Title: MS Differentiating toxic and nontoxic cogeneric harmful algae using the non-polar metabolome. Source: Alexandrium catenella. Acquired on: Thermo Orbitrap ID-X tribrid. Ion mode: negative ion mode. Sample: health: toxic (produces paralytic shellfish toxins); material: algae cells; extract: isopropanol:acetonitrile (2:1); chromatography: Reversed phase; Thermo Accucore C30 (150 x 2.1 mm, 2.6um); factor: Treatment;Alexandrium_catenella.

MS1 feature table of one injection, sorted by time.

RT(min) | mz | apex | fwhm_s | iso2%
5.69 | 1158.841 | 8.7e4 | 4 | -
5.69 | 497.025 | 8.5e4 | 14 | -
5.69 | 180.989 | 8.4e4 | 18 | -
5.70 | 639.477 | 4.0e5 | 7 | -
5.70 | 893.508 | 2.6e5 | 7 | -
5.70 | 595.542 | 1.4e5 | 4 | -
5.70 | 337.029 | 1.2e5 | 4 | -
5.70 | 659.487 | 1.2e5 | 3 | -
5.70 | 353.004 | 1.1e5 | 16 | -
5.70 | 1490.057 | 1.0e5 | 3 | -
5.70 | 370.994 | 9.6e4 | 16 | -
5.70 | 685.487 | 8.9e4 | 4 | -
5.71 | 722.487 | 2.5e5 | 3 | -
5.71 | 565.405 | 2.4e5 | 3 | -
5.71 | 982.527 | 1.8e5 | 5 | -
5.71 | 591.404 | 1.8e5 | 3 | -
5.71 | 564.408 | 1.6e5 | 3 | -
5.71 | 1550.033 | 1.5e5 | 3 | 74
5.71 | 1549.036 | 9.8e4 | 3 | -
5.72 | 294.950 | 8.7e4 | 4 | -
5.72 | 547.399 | 8.3e4 | 4 | -
5.73 | 769.474 | 1.4e5 | 4 | -
5.73 | 883.577 | 1.3e5 | 4 | -
5.73 | 1002.536 | 1.1e5 | 7 | -
5.74 | 848.348 | 4.6e5 | 3 | -
5.74 | 1042.501 | 9.0e4 | 11 | -
5.75 | 1080.557 | 2.3e5 | 8 | -
5.75 | 1990.068 | 1.9e5 | 5 | -
5.75 | 1187.503 | 1.3e5 | 3 | -
5.75 | 1039.548 | 1.2e5 | 4 | -
5.75 | 1198.546 | 8.5e4 | 8 | -
5.76 | 1000.529 | 4.8e5 | 7 | -
5.76 | 1057.504 | 3.2e5 | 5 | -
5.76 | 200.859 | 2.5e5 | 7 | -
5.76 | 1672.914 | 1.4e5 | 3 | -
5.76 | 1133.470 | 1.0e5 | 6 | -
5.77 | 1095.523 | 4.0e5 | 6 | -
5.77 | 173.436 | 3.2e5 | 5 | -
5.77 | 1071.520 | 1.9e5 | 5 | -
5.77 | 1083.534 | 1.4e5 | 8 | -
5.77 | 937.534 | 1.3e5 | 6 | -
5.77 | 1147.547 | 1.2e5 | 7 | -
5.77 | 1165.537 | 1.1e5 | 6 | -
5.77 | 1908.063 | 8.6e4 | 8 | -
5.77 | 909.492 | 8.4e4 | 3 | -
5.78 | 173.435 | 3.2e5 | 8 | -
5.78 | 1991.070 | 3.1e5 | 5 | 58
5.78 | 1083.465 | 2.4e5 | 6 | -
5.78 | 212.911 | 2.4e5 | 7 | -
5.78 | 1115.509 | 1.7e5 | 6 | -
5.78 | 1038.545 | 1.5e5 | 7 | -
5.78 | 938.538 | 1.5e5 | 5 | -
5.78 | 401.005 | 1.1e5 | 13 | -
5.78 | 201.859 | 9.1e4 | 5 | -
5.79 | 1027.530 | 2.5e5 | 6 | -
5.79 | 1896.083 | 2.5e5 | 6 | -
5.79 | 974.819 | 1.6e5 | 6 | -
5.79 | 992.375 | 1.3e5 | 6 | -
5.79 | 1132.470 | 1.2e5 | 6 | -
5.79 | 975.808 | 1.0e5 | 4 | -
5.79 | 1119.515 | 4.8e5 | 8 | 28
5.79 | 1055.532 | 3.2e5 | 7 | -
5.79 | 1041.498 | 1.7e5 | 8 | -
5.79 | 1781.153 | 1.5e5 | 4 | -
5.79 | 982.532 | 1.2e5 | 3 | -
5.79 | 1179.553 | 1.1e5 | 9 | -
5.79 | 757.544 | 1.0e5 | 4 | -
5.80 | 1133.531 | 2.4e5 | 8 | -
5.80 | 909.593 | 2.2e5 | 6 | -
5.80 | 970.528 | 2.1e5 | 3 | -
5.80 | 1115.540 | 1.9e5 | 8 | -
5.80 | 1232.721 | 1.6e5 | 7 | -
5.80 | 1994.078 | 1.1e5 | 5 | -
5.80 | 1231.718 | 1.1e5 | 7 | -
5.80 | 968.512 | 1.0e5 | 9 | -
5.80 | 1148.549 | 9.8e4 | 7 | -
5.80 | 339.007 | 8.4e4 | 10 | -
5.81 | 969.525 | 2.1e5 | 7 | -
5.81 | 988.709 | 1.6e5 | 3 | -
5.81 | 955.583 | 1.4e5 | 5 | -
5.81 | 1197.543 | 1.4e5 | 7 | -
5.81 | 1909.066 | 1.2e5 | 7 | -
5.81 | 1211.559 | 1.1e5 | 6 | -
5.82 | 610.541 | 5.1e5 | 4 | -
5.82 | 1188.505 | 1.6e5 | 3 | -
5.82 | 1187.502 | 1.1e5 | 6 | -
5.83 | 724.519 | 1.6e5 | 3 | -
5.83 | 825.604 | 1.3e5 | 8 | -
5.84 | 801.574 | 1.8e5 | 6 | -
5.85 | 749.499 | 5.0e5 | 3 | -
5.85 | 1020.676 | 1.7e5 | 6 | -
5.85 | 748.503 | 9.4e4 | 5 | -
5.88 | 551.517 | 1.1e5 | 4 | -
5.89 | 681.512 | 4.8e5 | 6 | 10
5.89 | 1662.873 | 2.2e5 | 4 | 58
5.89 | 680.515 | 1.4e5 | 5 | -
5.89 | 1013.550 | 8.8e4 | 4 | -
5.90 | 1045.679 | 2.2e5 | 7 | -
5.90 | 156.981 | 1.9e5 | 6 | -
5.90 | 987.561 | 1.2e5 | 4 | 38
5.90 | 836.313 | 8.6e4 | 6 | -
5.91 | 159.975 | 4.5e5 | 7 | -
5.91 | 244.986 | 1.1e5 | 5 | -
5.91 | 1123.711 | 1.0e5 | 4 | -
5.91 | 1396.765 | 9.7e4 | 4 | -
5.91 | 926.673 | 9.7e4 | 4 | -
5.91 | 368.999 | 8.5e4 | 7 | -
5.91 | 811.594 | 2.7e5 | 5 | -
5.91 | 397.889 | 1.5e5 | 6 | -
5.91 | 1075.713 | 9.2e4 | 4 | -
5.91 | 194.989 | 9.1e4 | 13 | -
5.92 | 999.697 | 3.2e5 | 8 | -
5.92 | 707.527 | 1.5e5 | 4 | -
5.92 | 520.911 | 8.7e4 | 14 | -
5.93 | 1382.749 | 1.2e5 | 6 | -
5.93 | 775.515 | 8.5e4 | 5 | -
5.93 | 1026.716 | 8.4e4 | 7 | -
5.94 | 1368.732 | 2.9e5 | 6 | 30
5.94 | 883.523 | 2.3e5 | 5 | -
5.94 | 1100.799 | 1.8e5 | 5 | -
5.94 | 672.871 | 1.1e5 | 3 | -
5.94 | 755.568 | 9.6e4 | 5 | -
5.95 | 220.984 | 8.3e4 | 63 | -
5.96 | 997.555 | 3.4e5 | 5 | 26
5.96 | 1025.712 | 1.2e5 | 7 | -
5.97 | 709.562 | 3.3e5 | 5 | -
5.97 | 509.459 | 2.0e5 | 7 | -
5.97 | 977.490 | 1.4e5 | 4 | -
5.97 | 276.992 | 1.3e5 | 57 | -
5.97 | 368.999 | 9.2e4 | 7 | -
5.97 | 403.001 | 8.6e4 | 16 | -
5.99 | 1247.745 | 2.4e5 | 5 | 40
5.99 | 1071.682 | 2.2e5 | 4 | -
6.01 | 335.013 | 8.3e4 | 38 | -
6.02 | 308.998 | 1.7e5 | 39 | -
6.02 | 209.004 | 8.8e4 | 25 | -
6.03 | 373.010 | 2.2e5 | 46 | -
6.03 | 667.515 | 2.0e5 | 5 | -
6.03 | 291.008 | 1.8e5 | 49 | -
6.03 | 226.995 | 1.3e5 | 49 | -
6.03 | 1043.684 | 9.4e4 | 5 | -
6.03 | 319.001 | 8.6e4 | 17 | -
6.03 | 433.048 | 1.0e5 | 5 | -
6.04 | 1192.743 | 1.9e5 | 16 | -
6.04 | 683.032 | 9.4e4 | 49 | -
6.05 | 593.082 | 1.7e5 | 17 | -
6.05 | 401.005 | 1.0e5 | 22 | -
6.05 | 315.007 | 9.0e4 | 14 | -
6.06 | 391.001 | 1.6e5 | 60 | -
6.06 | 273.017 | 1.4e5 | 47 | -
6.06 | 316.948 | 1.0e5 | 14 | -
6.06 | 452.923 | 9.7e4 | 12 | -
6.06 | 331.002 | 8.6e4 | 11 | -
6.07 | 415.021 | 9.7e4 | 55 | -
6.07 | 336.993 | 8.6e4 | 16 | -
6.07 | 383.014 | 8.6e4 | 36 | -
6.08 | 1147.713 | 4.3e5 | 6 | 33
6.08 | 351.008 | 1.4e5 | 21 | -
6.08 | 337.029 | 1.1e5 | 47 | -
6.08 | 305.023 | 1.1e5 | 49 | -
6.09 | 1059.624 | 1.3e5 | 11 | -
6.09 | 935.618 | 1.1e5 | 9 | -
6.09 | 333.018 | 9.2e4 | 30 | -
6.09 | 303.007 | 8.8e4 | 80 | -
6.10 | 358.994 | 1.4e5 | 28 | -
6.10 | 186.999 | 8.4e4 | 52 | -
6.10 | 247.000 | 8.4e4 | 17 | -
6.11 | 248.961 | 3.5e5 | 12 | -
6.11 | 777.565 | 1.7e5 | 5 | -
6.11 | 242.987 | 1.2e5 | 55 | -
6.12 | 218.989 | 1.1e5 | 28 | -
6.12 | 369.035 | 9.3e4 | 58 | -
6.13 | 693.531 | 3.5e5 | 8 | 13
6.13 | 719.547 | 1.5e5 | 5 | -
6.13 | 919.631 | 1.4e5 | 12 | -
6.13 | 384.935 | 9.6e4 | 20 | -
6.14 | 602.528 | 3.3e5 | 5 | 24
6.14 | 192.989 | 1.6e5 | 24 | -
6.14 | 368.999 | 1.1e5 | 27 | -
6.14 | 551.037 | 9.9e4 | 13 | -
6.14 | 629.547 | 9.3e4 | 4 | -
6.14 | 408.991 | 8.7e4 | 48 | -
6.15 | 1018.513 | 1.8e5 | 4 | -
6.15 | 419.032 | 1.4e5 | 49 | -
6.15 | 497.025 | 8.7e4 | 37 | -
6.16 | 749.499 | 1.3e5 | 7 | -
6.16 | 241.011 | 1.2e5 | 45 | -
6.16 | 1241.794 | 1.1e5 | 5 | -
6.16 | 271.002 | 8.5e4 | 33 | -
6.16 | 945.647 | 3.6e5 | 13 | 24
6.16 | 1013.576 | 3.1e5 | 2 | -
6.16 | 1312.941 | 1.2e5 | 4 | -
6.16 | 250.995 | 1.1e5 | 44 | -
6.16 | 1331.847 | 1.1e5 | 6 | -
6.17 | 1499.866 | 2.4e5 | 5 | 48
6.17 | 681.512 | 1.7e5 | 7 | -
6.17 | 1567.853 | 1.2e5 | 4 | -
6.17 | 1421.850 | 1.0e5 | 6 | -
6.17 | 238.995 | 8.9e4 | 34 | -
6.18 | 467.014 | 1.0e5 | 56 | -
